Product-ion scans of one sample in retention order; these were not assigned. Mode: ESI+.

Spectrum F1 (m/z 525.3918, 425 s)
50-100% at m/z 525.393.
10-50% at m/z 80.945, 114.067, 139.072, 190.902, 206.896, 210.913, 220.069, 272.967, 273.151, 288.830, 350.846, 442.745, 522.449, 522.601, 523.600.
0-10% at m/z 124.088, 177.994, 198.868, 233.985, 271.128, 368.736, 448.779, 449.221, 485.228, 507.413, 522.550, 522.772, 523.198, 523.257, 523.662.

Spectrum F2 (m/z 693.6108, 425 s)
50-100% at m/z 693.617.
10-50% at m/z 440.317, 675.601, 676.608.
0-10% at m/z 138.910, 186.890, 199.926, 200.858, 218.913, 232.110, 251.163, 307.844, 318.887, 331.839, 366.937, 371.164, 394.790, 397.134, 411.196, 419.201, 439.310, 450.319, 459.302, 500.105, 525.283, 540.996, 554.198, 564.753, 626.068, 634.569, 634.981, 657.132, 666.989, 687.316, 691.414, 691.604.

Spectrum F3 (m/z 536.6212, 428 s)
50-100% at m/z 117.961, 200.953, 282.279, 308.988, 392.264, 399.763, 453.066, 471.803.
10-50% at m/z 80.949, 82.944, 174.878, 213.011, 224.023, 247.172, 252.960, 257.956, 269.818, 284.296, 312.300, 321.753, 336.808, 342.868, 372.176, 377.128, 385.148, 401.142, 408.791, 424.796, 426.803, 480.939, 498.396, 512.271, 533.117, 533.412, 533.559, 533.863.

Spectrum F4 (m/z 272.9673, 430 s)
50-100% at m/z 82.942, 90.055, 212.128, 222.997, 254.254, 271.163.
10-50% at m/z 213.986.

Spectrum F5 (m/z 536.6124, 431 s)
50-100% at m/z 536.611.
10-50% at m/z 282.280.
0-10% at m/z 80.945, 158.037, 187.898, 189.989, 196.862, 201.864, 205.105, 235.909, 252.266, 253.988, 273.724, 281.290, 283.273, 283.297, 293.926, 299.068, 299.120, 312.960, 318.785, 332.983, 334.914, 349.378, 371.177, 397.335, 402.936, 412.909, 466.708, 466.750, 466.924, 471.797, 489.811, 492.805, 506.443, 533.359.

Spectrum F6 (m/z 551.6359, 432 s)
50-100% at m/z 551.631.
0-10% at m/z 106.964, 140.907, 149.059, 168.214, 184.986, 203.026, 203.118, 216.926, 222.848, 229.998, 239.880, 254.830, 256.825, 266.899, 296.332, 298.343, 299.346, 313.091, 315.164, 322.883, 324.146, 341.154, 352.214, 368.948, 384.915, 401.927, 403.021, 406.948, 413.957, 437.010, 515.326, 525.526, 533.515, 548.473, 549.385.

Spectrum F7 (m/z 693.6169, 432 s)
50-100% at m/z 693.610.
10-50% at m/z 132.992, 137.049, 163.075, 524.984, 646.904, 675.593.
0-10% at m/z 204.952, 208.856, 218.916, 243.067, 278.914, 352.898, 366.914, 374.787, 389.050, 411.001, 425.309, 434.970, 448.056, 455.927, 476.889, 495.336, 497.279, 555.002, 559.517, 571.398, 572.959, 576.707, 587.543, 611.291, 613.409, 626.995, 628.753, 676.629, 690.528.

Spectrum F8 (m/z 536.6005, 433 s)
50-100% at m/z 245.954, 282.283, 283.282, 489.811, 491.807.
10-50% at m/z 115.921, 115.962, 158.965, 215.792, 218.077, 235.134, 236.932, 246.803, 256.955, 274.794, 281.842, 294.940, 295.106, 299.926, 300.307, 328.848, 336.798, 367.828, 399.212, 404.775, 421.182, 423.246, 425.787, 435.319, 457.178, 471.806, 499.259, 507.774, 533.338, 533.465, 534.322.

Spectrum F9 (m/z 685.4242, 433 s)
50-100% at m/z 685.431.
0-10% at m/z 96.923, 107.968, 118.974, 208.893, 252.975, 255.904, 269.001, 290.941, 300.913, 302.070, 311.131, 318.079, 341.026, 354.103, 355.066, 355.922, 359.027, 371.030, 410.925, 416.791, 418.723, 442.293, 446.219, 449.920, 489.750, 541.263, 554.345, 563.628, 569.369, 571.137, 617.909, 647.009, 682.418, 683.021, 683.468.

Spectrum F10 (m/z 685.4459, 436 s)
50-100% at m/z 685.438.
10-50% at m/z 216.921.
0-10% at m/z 80.944, 200.861, 208.894, 256.100, 269.207, 282.141, 317.174, 318.896, 319.934, 325.262, 352.894, 355.113, 383.140, 392.731, 400.823, 400.982, 415.791, 422.857, 433.999, 447.131, 464.858, 494.997, 498.082, 502.380, 531.127, 542.698, 546.711, 569.665, 570.361, 599.304, 625.090, 625.855, 645.050, 683.437.

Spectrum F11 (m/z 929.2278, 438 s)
50-100% at m/z 929.225.
10-50% at m/z 355.074, 371.102, 445.114.
0-10% at m/z 175.038, 222.883, 267.004, 283.883, 286.012, 301.063, 345.852, 350.090, 356.074, 363.023, 374.117, 375.108, 405.962, 410.844, 429.812, 430.093, 473.065, 487.888, 524.691, 568.922, 643.828, 644.452, 657.433, 689.228, 695.907, 759.018, 767.011, 815.651, 925.207, 926.230, 926.840, 927.301.

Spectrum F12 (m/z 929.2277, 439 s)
50-100% at m/z 929.231.
10-50% at m/z 216.921, 358.856, 371.106, 373.100, 430.935, 431.081.
0-10% at m/z 207.109, 223.066, 224.068, 243.059, 258.953, 297.938, 299.069, 301.059, 305.027, 357.086, 358.061, 359.012, 419.913, 429.015, 441.221, 446.122, 480.682, 491.067, 504.994, 683.658, 692.614, 700.890, 803.661, 844.770, 856.892, 905.610, 925.154, 927.604, 927.679.

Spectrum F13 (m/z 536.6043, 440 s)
50-100% at m/z 82.944, 155.093, 185.057, 206.892, 212.840, 281.308, 282.276, 283.831, 284.333, 391.932, 534.622.
10-50% at m/z 107.965, 174.991, 226.958, 262.862, 274.125, 278.056, 283.284, 300.863, 334.862, 378.722, 398.984, 400.827, 410.986, 462.682, 470.944, 489.804, 490.803, 491.802, 504.338, 532.585.

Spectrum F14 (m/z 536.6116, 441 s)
50-100% at m/z 536.611.
10-50% at m/z 201.814, 256.266, 489.802.
0-10% at m/z 89.058, 165.938, 194.990, 200.878, 208.890, 216.923, 250.049, 253.101, 274.273, 281.841, 282.273, 283.280, 284.007, 284.279, 284.908, 290.782, 294.942, 308.806, 318.797, 330.997, 336.802, 364.809, 367.879, 381.702, 381.802, 408.780, 428.800, 429.196, 434.889, 453.783, 490.817, 534.610.

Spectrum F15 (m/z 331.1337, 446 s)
50-100% at m/z 331.135.
10-50% at m/z 271.072, 284.123, 299.073, 329.107.
0-10% at m/z 80.946, 120.078, 121.083, 134.060, 168.100, 175.017, 177.035, 183.058, 216.874, 231.124, 244.058, 245.057, 255.094, 255.132, 258.134, 259.130, 270.131, 270.220, 271.141, 273.155, 274.881, 288.096, 290.087, 298.162, 300.064, 314.097, 315.100, 316.101, 317.102.

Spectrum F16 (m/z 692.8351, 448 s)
50-100% at m/z 148.933, 158.965, 200.950, 216.923, 226.953, 352.896, 420.897, 430.922, 439.323, 675.600, 676.601.
10-50% at m/z 80.950, 121.013, 200.006, 203.908, 217.936, 272.900, 303.914, 306.888, 329.244, 352.864, 422.815, 422.873, 440.309, 452.076, 488.379, 491.010, 498.900, 500.696, 553.401, 553.822, 563.881, 627.947, 672.770, 675.643, 689.678.

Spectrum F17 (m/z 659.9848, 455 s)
50-100% at m/z 659.991.
10-50% at m/z 114.957, 224.867, 252.978, 257.973, 293.020, 362.888, 380.895, 500.392, 514.201, 524.743, 570.238, 613.227.
0-10% at m/z 158.963, 201.911, 219.897, 229.896, 262.938, 268.061, 276.886, 288.777, 322.823, 365.795, 370.830, 415.028, 458.265, 476.291, 507.776, 511.731, 574.419, 578.748, 579.164, 620.691, 635.922, 639.558, 641.898.

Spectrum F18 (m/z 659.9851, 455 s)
50-100% at m/z 659.979.
10-50% at m/z 589.267, 591.210.
0-10% at m/z 136.914, 169.951, 198.004, 198.941, 210.957, 217.880, 223.027, 238.148, 287.883, 307.914, 319.881, 322.949, 361.774, 378.961, 394.825, 435.874, 436.138, 483.678, 534.724, 559.415, 564.146, 570.669, 580.655, 580.812, 583.196, 593.224, 623.899, 639.959, 645.683.

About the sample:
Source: Homo sapiens
MS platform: maXis
Sample: run type: standard
Study: DrugMetabolism
Accession: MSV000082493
